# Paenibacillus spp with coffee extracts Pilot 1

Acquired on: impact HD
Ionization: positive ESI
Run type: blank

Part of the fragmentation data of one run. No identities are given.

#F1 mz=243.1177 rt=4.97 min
#1 98.026 ... 3
#2 98.941 ... 100
#3 116.954 ... 29
#4 120.050 ... 17
#5 124.056 ... 6
#6 134.967 ... 13
#7 152.978 ... 7
#8 154.046 ... 8
#9 157.991 ... 3
#10 176.981 ... 5

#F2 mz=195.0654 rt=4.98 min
#1 83.023 ... 10
#2 98.024 ... 3
#3 109.008 ... 5
#4 110.039 ... 28
#5 123.012 ... 16
#6 138.037 ... 100
#7 139.040 ... 4
#8 195.066 ... 24

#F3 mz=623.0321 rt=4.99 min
#1 125.961 ... 4
#2 269.922 ... 4
#3 287.933 ... 5
#4 289.930 ... 7
#5 311.933 ... 4
#6 331.943 ... 12
#7 351.949 ... 10
#8 352.935 ... 4
#9 353.946 ... 5
#10 373.954 ... 4
#11 393.962 ... 23
#12 395.958 ... 5
#13 413.970 ... 13
#14 415.966 ... 14
#15 455.981 ... 20
#16 457.978 ... 7
#17 475.989 ... 22
#18 477.985 ... 36
#19 540.003 ... 100
#20 541.008 ... 10
#21 558.015 ... 30
#22 623.031 ... 75

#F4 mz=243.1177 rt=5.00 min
#1 70.025 ... 6
#2 98.025 ... 9
#3 98.941 ... 100
#4 104.957 ... 5
#5 116.954 ... 44
#6 120.050 ... 15
#7 124.057 ... 14
#8 134.966 ... 17
#9 152.982 ... 15
#10 154.048 ... 23
#11 172.087 ... 8

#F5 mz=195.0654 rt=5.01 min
#1 69.005 ... 3
#2 70.026 ... 3
#3 83.023 ... 8
#4 98.025 ... 4
#5 109.008 ... 4
#6 110.038 ... 28
#7 123.012 ... 19
#8 138.037 ... 100
#9 139.039 ... 4
#10 154.047 ... 4
#11 195.066 ... 23

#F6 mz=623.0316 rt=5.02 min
#1 269.921 ... 5
#2 287.932 ... 5
#3 289.930 ... 8
#4 290.912 ... 5
#5 291.923 ... 4
#6 311.935 ... 4
#7 329.946 ... 5
#8 331.943 ... 13
#9 351.949 ... 9
#10 353.945 ... 5
#11 373.955 ... 5
#12 393.964 ... 23
#13 413.970 ... 14
#14 415.965 ... 13
#15 455.982 ... 18
#16 457.977 ... 6
#17 475.989 ... 26
#18 477.983 ... 40
#19 540.004 ... 100
#20 541.004 ... 11
#21 558.014 ... 31
#22 623.032 ... 76

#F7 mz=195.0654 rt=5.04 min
#1 83.023 ... 5
#2 109.007 ... 3
#3 110.038 ... 27
#4 123.011 ... 16
#5 138.038 ... 100
#6 139.040 ... 5
#7 154.045 ... 4
#8 195.065 ... 23

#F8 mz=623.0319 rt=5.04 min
#1 125.961 ... 4
#2 269.920 ... 5
#3 289.929 ... 8
#4 290.914 ... 5
#5 292.910 ... 4
#6 329.947 ... 5
#7 331.942 ... 12
#8 333.938 ... 5
#9 351.950 ... 9
#10 353.944 ... 4
#11 373.956 ... 5
#12 393.962 ... 22
#13 413.969 ... 16
#14 415.966 ... 14
#15 455.981 ... 17
#16 457.978 ... 8
#17 475.988 ... 22
#18 477.985 ... 34
#19 540.003 ... 100
#20 541.005 ... 8
#21 558.015 ... 30
#22 623.031 ... 66

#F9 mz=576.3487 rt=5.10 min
#1 110.039 ... 49
#2 116.039 ... 7
#3 129.071 ... 6
#4 166.034 ... 12
#5 171.053 ... 6
#6 178.108 ... 11
#7 182.925 ... 5
#8 183.125 ... 61
#9 206.110 ... 10
#10 211.124 ... 54
#11 212.125 ... 10
#12 222.949 ... 6
#13 223.136 ... 100
#14 224.140 ... 18
#15 233.119 ... 6
#16 251.132 ... 71
#17 251.941 ... 5
#18 252.136 ... 19
#19 266.111 ... 6
#20 326.193 ... 18
#21 461.284 ... 7
#22 573.544 ... 6

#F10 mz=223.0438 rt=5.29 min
#1 118.966 ... 8
#2 132.985 ... 8
#3 150.999 ... 10
#4 169.007 ... 11
#5 190.978 ... 79
#6 191.980 ... 9
#7 196.953 ... 10
#8 207.011 ... 75
#9 208.008 ... 9
#10 208.990 ... 100
#11 209.992 ... 17
#12 214.963 ... 7

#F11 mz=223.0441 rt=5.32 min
#1 169.008 ... 8
#2 190.979 ... 72
#3 196.955 ... 9
#4 207.012 ... 72
#5 208.991 ... 100
#6 209.992 ... 16
#7 210.986 ... 13

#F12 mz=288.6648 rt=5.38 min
#1 70.026 ... 32
#2 86.060 ... 11
#3 95.025 ... 5
#4 110.038 ... 100
#5 116.040 ... 18
#6 138.036 ... 7
#7 178.109 ... 63
#8 179.111 ... 9
#9 206.105 ... 11
#10 223.137 ... 54
#11 224.140 ... 6
#12 228.215 ... 8
#13 251.134 ... 23

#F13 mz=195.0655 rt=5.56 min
#1 83.023 ... 9
#2 109.007 ... 5
#3 110.039 ... 24
#4 123.012 ... 18
#5 138.038 ... 100
#6 139.040 ... 5
#7 154.046 ... 4
#8 195.064 ... 23

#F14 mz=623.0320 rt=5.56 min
#1 269.922 ... 5
#2 287.932 ... 5
#3 289.928 ... 7
#4 290.912 ... 5
#5 291.926 ... 4
#6 329.947 ... 5
#7 331.942 ... 13
#8 349.954 ... 4
#9 351.950 ... 12
#10 373.955 ... 6
#11 393.962 ... 27
#12 395.958 ... 5
#13 413.970 ... 16
#14 415.965 ... 13
#15 455.982 ... 19
#16 457.977 ... 6
#17 475.989 ... 26
#18 477.984 ... 38
#19 540.004 ... 100
#20 541.006 ... 10
#21 558.014 ... 36
#22 623.032 ... 77

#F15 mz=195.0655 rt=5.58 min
#1 83.023 ... 10
#2 109.007 ... 7
#3 110.038 ... 25
#4 123.013 ... 13
#5 138.037 ... 100
#6 139.040 ... 4
#7 154.046 ... 4
#8 195.065 ... 21

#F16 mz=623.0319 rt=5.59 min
#1 125.961 ... 4
#2 269.921 ... 7
#3 287.932 ... 4
#4 289.928 ... 9
#5 290.912 ... 5
#6 329.948 ... 4
#7 331.942 ... 12
#8 333.937 ... 4
#9 351.951 ... 11
#10 373.957 ... 5
#11 391.964 ... 4
#12 393.963 ... 22
#13 413.970 ... 14
#14 415.965 ... 13
#15 455.981 ... 20
#16 457.978 ... 7
#17 475.990 ... 21
#18 477.985 ... 32
#19 540.003 ... 100
#20 541.006 ... 10
#21 558.015 ... 35
#22 623.031 ... 65

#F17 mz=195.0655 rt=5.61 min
#1 70.025 ... 4
#2 83.023 ... 11
#3 98.025 ... 8
#4 110.039 ... 31
#5 123.012 ... 24
#6 124.081 ... 4
#7 138.038 ... 100
#8 139.041 ... 4
#9 154.046 ... 4
#10 195.065 ... 22

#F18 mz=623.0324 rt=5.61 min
#1 269.921 ... 5
#2 287.934 ... 4
#3 289.928 ... 5
#4 290.913 ... 5
#5 291.927 ... 4
#6 329.946 ... 4
#7 331.941 ... 13
#8 351.952 ... 8
#9 353.946 ... 4
#10 373.952 ... 6
#11 393.961 ... 23
#12 413.970 ... 14
#13 415.966 ... 13
#14 455.983 ... 21
#15 457.976 ... 7
#16 475.989 ... 20
#17 477.985 ... 37
#18 478.983 ... 4
#19 540.003 ... 100
#20 541.004 ... 7
#21 558.014 ... 33
#22 623.031 ... 69

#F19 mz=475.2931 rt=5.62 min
#1 104.959 ... 8
#2 147.090 ... 4
#3 158.935 ... 3
#4 172.955 ... 4
#5 175.009 ... 3
#6 251.029 ... 100
#7 252.036 ... 13
#8 307.096 ... 80
#9 308.100 ... 15
#10 363.162 ... 65
#11 364.161 ... 13
#12 419.226 ... 4
#13 473.342 ... 4

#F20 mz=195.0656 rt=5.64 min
#1 83.023 ... 8
#2 98.026 ... 4
#3 109.007 ... 4
#4 110.039 ... 33
#5 123.012 ... 19
#6 138.038 ... 100
#7 139.041 ... 7
#8 195.065 ... 27

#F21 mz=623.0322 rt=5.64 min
#1 287.931 ... 4
#2 289.929 ... 6
#3 290.913 ... 4
#4 311.934 ... 4
#5 329.948 ... 4
#6 331.943 ... 13
#7 351.950 ... 9
#8 353.945 ... 5
#9 373.952 ... 5
#10 393.962 ... 24
#11 395.960 ... 4
#12 413.969 ... 16
#13 415.965 ... 13
#14 455.982 ... 18
#15 457.977 ... 7
#16 475.989 ... 23
#17 477.986 ... 37
#18 478.986 ... 4
#19 540.003 ... 100
#20 541.007 ... 12
#21 558.016 ... 34
#22 623.033 ... 76

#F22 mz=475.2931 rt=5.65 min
#1 104.959 ... 3
#2 186.973 ... 4
#3 251.030 ... 100
#4 252.035 ... 13
#5 307.096 ... 88
#6 308.099 ... 16
#7 363.162 ... 65
#8 364.166 ... 20
#9 419.225 ... 4

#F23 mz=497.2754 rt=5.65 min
#1 64.939 ... 5
#2 104.958 ... 9
#3 110.037 ... 5
#4 385.139 ... 5
#5 441.213 ... 30
#6 442.209 ... 10
#7 497.273 ... 100

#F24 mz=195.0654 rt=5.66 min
#1 70.026 ... 3
#2 83.023 ... 13
#3 98.026 ... 5
#4 109.008 ... 5
#5 110.039 ... 30
#6 123.012 ... 17
#7 138.038 ... 100
#8 139.040 ... 6
#9 195.065 ... 29

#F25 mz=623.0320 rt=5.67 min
#1 269.921 ... 5
#2 287.934 ... 5
#3 289.929 ... 8
#4 290.913 ... 5
#5 291.925 ... 6
#6 329.947 ... 5
#7 331.941 ... 13
#8 351.948 ... 11
#9 353.945 ... 6
#10 373.955 ... 4
#11 393.961 ... 24
#12 395.960 ... 5
#13 413.970 ... 13
#14 415.964 ... 13
#15 455.982 ... 24
#16 457.978 ... 9
#17 475.988 ... 25
#18 477.985 ... 37
#19 540.004 ... 100
#20 541.006 ... 10
#21 558.015 ... 30
#22 623.031 ... 72

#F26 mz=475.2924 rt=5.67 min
#1 251.030 ... 100
#2 252.033 ... 17
#3 307.096 ... 78
#4 308.099 ... 22
#5 363.161 ... 53
#6 364.166 ... 13

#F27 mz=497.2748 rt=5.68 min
#1 104.960 ... 6
#2 385.147 ... 7
#3 441.212 ... 45
#4 442.210 ... 15
#5 497.275 ... 100

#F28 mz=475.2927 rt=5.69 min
#1 104.959 ... 3
#2 147.089 ... 4
#3 251.030 ... 100
#4 252.032 ... 13
#5 307.096 ... 75
#6 308.100 ... 13
#7 363.161 ... 57
#8 364.167 ... 11

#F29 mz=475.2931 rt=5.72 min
#1 104.959 ... 7
#2 225.024 ... 3
#3 251.030 ... 100
#4 252.032 ... 13
#5 307.097 ... 70
#6 308.102 ... 18
#7 363.161 ... 41
#8 364.166 ... 10

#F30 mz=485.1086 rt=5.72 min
#1 104.958 ... 9
#2 172.956 ... 6
#3 182.927 ... 5
#4 186.972 ... 7
#5 195.065 ... 7
#6 227.026 ... 5
#7 283.248 ... 4
#8 299.049 ... 4
#9 485.107 ... 100
